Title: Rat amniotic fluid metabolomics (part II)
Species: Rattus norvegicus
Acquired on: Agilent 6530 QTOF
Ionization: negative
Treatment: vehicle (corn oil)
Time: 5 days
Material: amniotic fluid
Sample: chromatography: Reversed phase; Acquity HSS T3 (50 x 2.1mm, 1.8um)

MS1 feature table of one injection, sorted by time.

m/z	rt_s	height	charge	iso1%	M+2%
267.849	1227	1.1e3	-	-	-
407.280	1227	9.5e2	-	-	-
248.961	1228	2.3e3	-	-	-
217.864	1228	9.2e2	-	-	-
154.990	1229	1.2e3	-	-	-
132.942	1229	1.8e3	-	-	-
243.196	1229	1.6e3	-	-	-
233.862	1229	1.6e3	-	-	-
203.885	1229	1.1e3	-	-	-
178.956	1229	9.3e2	-	-	-
279.614	1230	1.0e3	-	-	-
207.929	1230	8.2e2	-	-	-
288.620	1231	1.2e3	-	-	-
361.202	1231	1.8e3	-	-	-
146.932	1231	1.5e3	-	-	-
215.869	1232	1.7e3	-	-	-
125.873	1233	8.3e2	-	-	-
132.938	1233	1.5e3	-	-	-
238.579	1233	9.6e2	-	-	-
279.867	1234	1.4e3	-	-	-
243.893	1234	9.7e2	-	-	-
215.870	1234	1.5e3	-	-	-
280.622	1235	2.0e3	-	-	-
257.820	1235	1.2e3	-	-	-
306.918	1235	1.0e3	-	-	-
136.893	1235	1.5e3	-	-	-
300.900	1235	1.0e3	-	-	-
178.960	1235	8.8e2	-	-	-
279.869	1236	1.1e3	-	-	-
129.970	1236	8.6e2	-	-	-
154.990	1236	1.1e3	-	-	-
265.855	1237	1.2e3	-	-	-
431.243	1237	1.4e3	1	26	-
377.270	1237	1.2e3	-	-	-
239.080	1240	1.0e3	-	-	-
440.887	1241	1.3e3	-	-	-
294.620	1241	8.3e2	-	-	-
259.172	1241	9.5e2	-	-	-
271.835	1242	1.1e3	-	-	-
221.844	1242	1.0e3	-	-	-
269.840	1243	1.3e3	-	-	-
198.930	1243	1.0e3	-	-	-
178.957	1243	1.0e3	-	-	-
235.858	1243	1.1e3	-	-	-
378.917	1244	1.8e3	-	-	-
217.866	1244	1.2e3	-	-	-
225.066	1244	2.0e3	-	-	-
329.852	1244	8.4e2	-	-	-
219.847	1245	1.4e3	-	-	-
224.564	1245	1.4e3	-	-	-
154.994	1245	1.2e3	-	-	-
315.253	1245	1.3e3	-	-	-
279.617	1245	9.8e2	-	-	-
203.887	1246	8.7e2	-	-	-
316.946	1246	8.9e2	-	-	-
184.912	1246	8.6e2	-	-	-
431.246	1247	1.2e3	-	-	-
170.939	1247	8.1e2	-	-	-
279.867	1248	1.5e3	-	-	-
170.870	1248	1.1e3	-	-	-
134.891	1249	3.3e3	-	-	-
215.872	1249	1.3e3	-	-	-
294.883	1249	1.1e3	-	-	-
154.988	1251	9.6e2	-	-	-
198.932	1252	1.1e3	-	-	-
215.870	1252	1.3e3	-	-	-
267.849	1253	1.0e3	-	-	-
203.886	1253	9.2e2	-	-	-
399.253	1253	3.1e3	1	34	-
187.874	1256	9.6e2	-	-	-
239.083	1256	1.1e3	-	-	-
279.616	1256	1.0e3	-	-	-
705.328	1257	2.2e3	1	53	-
695.298	1257	1.8e3	-	-	-
329.849	1257	9.6e2	-	-	-
121.906	1258	9.4e2	-	-	-
234.912	1258	8.7e2	-	-	-
221.843	1259	1.1e3	-	-	-
243.889	1259	8.7e2	-	-	-
175.074	1259	8.1e2	-	-	-
376.226	1260	2.2e3	-	-	-
184.913	1261	8.8e2	-	-	-
136.861	1261	8.3e2	-	-	-
255.824	1262	9.7e2	-	-	-
207.934	1262	8.4e2	-	-	-
265.853	1262	1.1e3	-	-	-
446.905	1262	8.7e2	-	-	-
219.849	1263	1.2e3	-	-	-
279.612	1263	1.0e3	-	-	-
234.910	1263	9.3e2	-	-	-
172.868	1263	8.9e2	-	-	-
219.847	1264	1.4e3	-	-	-
187.875	1264	8.6e2	-	-	-
198.932	1264	9.6e2	-	-	-
231.932	1265	1.0e3	-	-	-
203.886	1265	9.6e2	-	-	-
238.078	1265	2.5e3	-	-	-
159.945	1266	1.1e3	-	-	-
269.841	1266	1.0e3	-	-	-
508.875	1267	1.2e3	-	-	-
239.084	1267	1.2e3	-	-	-
211.917	1267	1.1e3	-	-	-
178.955	1267	9.7e2	-	-	-
269.212	1267	3.0e3	1	17	-
154.996	1267	1.3e3	-	-	-
221.843	1267	9.7e2	-	-	-
269.838	1268	9.6e2	-	-	-
294.886	1268	1.0e3	-	-	-
215.870	1269	1.3e3	-	-	-
329.856	1269	9.5e2	-	-	-
225.065	1270	1.7e3	-	-	-
294.620	1270	8.4e2	-	-	-
113.989	1271	8.6e2	-	-	-
285.207	1271	2.5e3	1	23	-
300.903	1271	1.3e3	-	-	-
198.932	1271	1.0e3	-	-	-
316.947	1271	1.0e3	-	-	-
281.127	1271	8.7e2	-	-	-
367.243	1272	8.1e2	-	-	-
265.854	1272	9.3e2	-	-	-
246.886	1273	9.0e2	-	-	-
243.890	1273	8.7e2	-	-	-
233.860	1274	1.3e3	-	-	-
368.889	1274	1.0e3	-	-	-
269.843	1274	1.0e3	-	-	-
257.818	1274	9.3e2	-	-	-
125.873	1274	9.0e2	-	-	-
257.210	1274	9.0e2	-	-	-
115.921	1275	1.0e3	-	-	-
415.318	1275	8.1e2	-	-	-
146.932	1275	1.6e3	-	-	-
224.563	1275	1.2e3	-	-	-
279.613	1275	1.2e3	-	-	-
239.081	1276	1.1e3	-	-	-
304.914	1277	3.1e3	-	-	-
154.999	1277	1.4e3	-	-	-
269.840	1277	1.3e3	-	-	-
284.874	1277	1.1e3	-	-	-
391.280	1277	1.0e3	-	-	-
129.971	1277	9.9e2	-	-	-
184.914	1277	1.1e3	-	-	-
135.898	1277	9.6e2	-	-	-
260.909	1277	8.6e2	-	-	-
175.958	1278	1.2e3	-	-	-
280.122	1278	9.5e2	-	-	-
279.865	1279	1.5e3	-	-	-
281.863	1279	1.0e3	-	-	-
217.866	1279	9.0e2	-	-	-
512.300	1279	1.4e3	-	-	-
255.821	1279	9.4e2	-	-	-
170.870	1279	8.9e2	-	-	-
288.617	1280	1.1e3	-	-	-
246.889	1280	9.7e2	-	-	-
178.956	1280	8.8e2	-	-	-
198.930	1281	1.2e3	-	-	-
267.194	1281	1.2e3	-	-	-
238.077	1282	2.0e3	-	-	-
339.216	1282	1.4e3	1	24	-
294.884	1283	1.2e3	-	-	-
266.152	1283	1.6e3	-	-	-
279.615	1283	1.1e3	-	-	-
288.619	1283	1.1e3	-	-	-
203.886	1283	9.6e2	-	-	-
482.874	1283	9.3e2	-	-	-
508.874	1284	9.8e2	-	-	-
221.945	1284	1.8e3	-	-	-
547.292	1285	1.7e3	-	-	-
160.934	1286	8.1e2	-	-	-
178.952	1286	8.1e2	-	-	-
235.858	1286	9.7e2	-	-	-
445.259	1288	2.1e3	-	-	-
146.929	1288	2.1e3	-	-	-
276.160	1288	1.2e3	-	-	-
513.248	1288	9.1e2	-	-	-
255.229	1288	8.5e2	-	-	-
269.213	1289	2.3e3	-	-	-
378.918	1289	2.0e3	-	-	-
372.901	1289	2.0e3	-	-	-
243.195	1290	2.0e3	-	-	-
257.212	1290	1.2e3	-	-	-
295.227	1290	9.2e2	-	-	-
271.835	1291	1.1e3	-	-	-
203.887	1291	1.0e3	-	-	-
316.947	1292	1.0e3	-	-	-
271.838	1292	9.2e2	-	-	-
310.930	1293	3.1e3	-	-	-
142.929	1293	1.0e3	-	-	-
194.922	1293	8.5e2	-	-	-
514.889	1293	8.4e2	-	-	-
233.862	1294	1.8e3	-	-	-
502.271	1294	1.7e3	1	35	-
279.615	1294	1.1e3	-	-	-
246.886	1294	9.9e2	-	-	-
580.286	1294	9.3e2	-	-	-
415.249	1295	1.2e3	-	-	-
368.889	1295	1.0e3	-	-	-
283.261	1295	8.4e2	-	-	-
155.001	1295	1.3e3	-	-	-
271.834	1296	8.7e2	-	-	-
438.268	1296	1.1e3	-	-	-
379.266	1296	9.6e2	-	-	-
956.976	1296	9.5e2	-	-	-
272.230	1297	1.7e3	-	-	-
215.032	1297	8.9e2	-	-	-
288.618	1297	9.6e2	-	-	-
217.951	1297	8.6e2	-	-	-
311.221	1298	2.2e3	-	-	-
184.913	1298	1.3e3	-	-	-
277.148	1299	1.5e3	-	-	-
235.857	1299	9.3e2	-	-	-
255.822	1299	8.5e2	-	-	-
538.316	1299	2.3e3	-	-	-
300.902	1299	1.4e3	-	-	-
246.889	1299	1.1e3	-	-	-
284.876	1300	1.2e3	-	-	-
281.865	1300	9.6e2	-	-	-
659.146	1300	1.4e3	1	55	-
527.194	1300	1.3e3	1	38	-
238.932	1300	9.3e2	-	-	-
280.125	1300	9.2e2	-	-	-
379.271	1302	1.6e3	-	-	-
299.152	1302	1.3e3	-	-	-
271.837	1302	8.6e2	-	-	-
238.079	1304	1.1e3	-	-	-
190.924	1305	1.0e3	-	-	-
172.869	1305	8.7e2	-	-	-
533.087	1305	9.6e2	-	-	-
247.171	1305	9.0e2	-	-	-
329.127	1306	3.6e3	-	-	-
299.146	1306	2.3e3	-	-	-
328.099	1306	2.2e3	-	-	-
267.158	1306	2.1e3	-	-	-
397.116	1306	2.0e3	-	-	-
318.069	1306	1.9e3	-	-	-
586.315	1306	1.7e3	1	46	-
300.103	1306	1.3e3	-	-	-
295.227	1306	1.2e3	-	-	-
320.072	1306	1.0e3	-	-	-
164.837	1306	9.9e2	-	-	-
347.104	1306	9.7e2	-	-	-
465.103	1306	9.6e2	-	-	-
459.089	1306	9.1e2	-	-	-
335.146	1306	9.0e2	-	-	-
309.167	1306	8.2e2	-	-	-
446.228	1306	1.0e3	-	-	-
562.315	1307	2.5e3	-	-	-
135.898	1307	1.2e3	-	-	-
160.935	1307	8.4e2	-	-	-
383.258	1308	2.1e3	1	32	-
284.224	1308	1.8e3	-	-	-
365.141	1308	1.7e3	-	-	-
956.974	1308	1.2e3	-	-	-
285.243	1308	3.0e3	1	19	-
498.262	1308	8.4e2	-	-	-
366.211	1309	2.2e3	-	-	-
311.185	1309	1.1e3	-	-	-
424.286	1309	2.2e3	-	-	-
238.077	1309	1.2e3	-	-	-
188.903	1309	8.4e2	-	-	-
528.286	1310	2.8e3	1	24	31
606.301	1310	1.6e3	-	-	-
172.871	1310	1.1e3	-	-	-
162.933	1310	1.0e3	-	-	-
298.240	1311	1.0e3	-	-	-
450.262	1311	2.3e3	-	-	-
260.910	1311	1.0e3	-	-	-
224.060	1312	1.7e3	2	44	-
440.889	1312	1.4e3	-	-	-
135.898	1312	1.3e3	-	-	-
316.945	1312	9.7e2	-	-	-
295.225	1312	9.3e2	-	-	-
371.241	1312	8.7e2	-	-	-
621.319	1313	3.2e3	1	39	41
429.299	1313	1.9e3	-	-	-
475.304	1313	1.8e3	-	-	-
260.907	1313	9.8e2	-	-	-
294.882	1314	8.5e2	-	-	-
328.896	1315	9.6e2	-	-	-
194.922	1315	9.1e2	-	-	-
221.945	1315	1.3e3	-	-	-
446.904	1315	1.1e3	-	-	-
477.321	1316	1.3e3	-	-	-
554.302	1317	1.7e3	-	-	-
632.319	1317	1.1e3	-	-	-
431.312	1317	1.0e3	-	-	-
414.889	1317	9.5e2	-	-	-
132.941	1317	3.2e3	-	-	-
102.949	1317	3.2e3	-	-	-
224.063	1317	1.8e3	-	-	-
233.861	1317	1.5e3	-	-	-
279.869	1317	1.4e3	-	-	-
246.886	1317	1.1e3	-	-	-
190.925	1317	1.0e3	-	-	-
219.846	1317	8.8e2	-	-	-
172.871	1317	8.4e2	-	-	-
954.540	1318	8.6e2	-	-	-
160.937	1318	8.3e2	-	-	-
526.314	1318	3.3e3	1	28	18
578.302	1318	2.9e3	1	35	40
476.279	1318	2.1e3	-	-	-
656.315	1319	1.6e3	1	43	-
380.261	1319	1.3e3	-	-	-
612.330	1319	2.5e3	1	31	-
205.840	1319	2.0e3	-	-	-
203.885	1319	1.2e3	-	-	-
359.190	1320	8.8e2	-	-	-
225.063	1321	1.0e3	-	-	-
165.895	1321	1.8e3	-	-	-
313.238	1322	2.2e3	-	-	-
427.203	1322	1.0e3	-	-	-
257.823	1322	9.0e2	-	-	-
278.177	1322	9.0e2	-	-	-
201.888	1323	2.1e3	-	-	-
365.230	1323	1.6e3	-	-	-
482.873	1323	8.3e2	-	-	-
269.212	1323	3.3e3	1	19	-
265.151	1323	9.8e2	-	-	-
333.218	1323	8.5e2	-	-	-
365.234	1324	9.8e2	-	-	-
650.277	1325	1.5e3	-	-	-
694.288	1325	1.4e3	1	44	-
622.289	1325	1.3e3	-	-	-
700.304	1325	1.1e3	-	-	-
170.870	1325	1.1e3	-	-	-
818.588	1325	1.0e3	-	-	-
235.858	1325	1.0e3	-	-	-
708.260	1325	9.3e2	-	-	-
718.287	1325	3.0e3	1	38	-
602.301	1325	1.9e3	1	46	-
724.304	1325	1.8e3	1	36	-
842.593	1325	1.8e3	1	42	-
271.835	1325	1.2e3	-	-	-
243.891	1325	9.6e2	-	-	-
684.261	1325	9.2e2	-	-	-
854.258	1325	8.6e2	-	-	-
660.259	1326	3.0e3	1	45	-
674.276	1326	2.9e3	1	39	-
110.976	1326	2.5e3	-	-	-
646.289	1326	2.5e3	1	31	39
636.259	1326	2.3e3	1	43	-
387.217	1326	1.9e3	-	-	-
786.273	1326	1.5e3	1	44	-
502.146	1326	1.3e3	-	-	-
680.316	1326	1.2e3	1	41	-
528.308	1326	1.0e3	-	-	-
582.239	1326	1.3e3	-	-	-
558.239	1326	1.2e3	-	-	-
153.869	1326	1.1e3	-	-	-
295.225	1326	1.1e3	-	-	-
149.918	1326	9.5e2	-	-	-
568.265	1327	3.1e3	1	31	-
335.234	1327	2.8e3	1	27	41
592.266	1327	2.8e3	1	38	-
624.206	1327	1.8e3	-	-	-
600.205	1327	1.7e3	-	-	-
273.186	1327	1.5e3	-	-	-
630.236	1327	1.5e3	-	-	-
654.234	1327	1.3e3	-	-	-
429.217	1327	1.5e3	1	23	-
497.203	1327	1.0e3	-	-	-
956.972	1328	2.3e3	-	-	-
608.317	1328	2.3e3	1	42	-
443.243	1328	1.6e3	-	-	-
218.960	1328	9.7e2	-	-	-
626.265	1328	9.0e2	-	-	-
102.944	1328	2.6e3	-	-	-
300.901	1329	1.1e3	-	-	-
190.926	1329	1.0e3	-	-	-
435.240	1329	9.5e2	-	-	-
114.934	1330	1.6e3	-	-	-
213.186	1330	1.3e3	-	-	-
200.859	1330	8.6e2	-	-	-
257.212	1330	3.0e3	1	24	-
148.932	1331	9.9e2	-	-	-
164.837	1331	9.4e2	-	-	-
232.914	1332	1.6e3	-	-	-
590.345	1332	9.1e2	-	-	-
361.203	1332	1.6e3	-	-	-
184.913	1332	1.0e3	-	-	-
508.873	1332	8.9e2	-	-	-
309.173	1333	2.2e3	-	-	-
232.916	1333	1.5e3	-	-	-
135.898	1333	1.4e3	-	-	-
260.907	1333	1.3e3	-	-	-
271.835	1333	8.8e2	-	-	-
172.868	1334	9.9e2	-	-	-
614.344	1334	1.5e3	-	-	-
508.125	1334	8.3e2	-	-	-
279.866	1335	1.4e3	-	-	-
498.187	1335	9.4e2	-	-	-
298.247	1335	9.4e2	-	-	-
155.866	1335	8.5e2	-	-	-
676.304	1335	3.2e3	1	35	-
738.276	1335	2.8e3	1	40	-
480.309	1335	2.2e3	-	-	-
159.947	1335	2.1e3	-	-	-
502.149	1335	1.9e3	-	-	-
806.264	1335	1.8e3	1	39	-
413.244	1335	1.5e3	-	-	-
660.259	1335	1.4e3	1	35	49
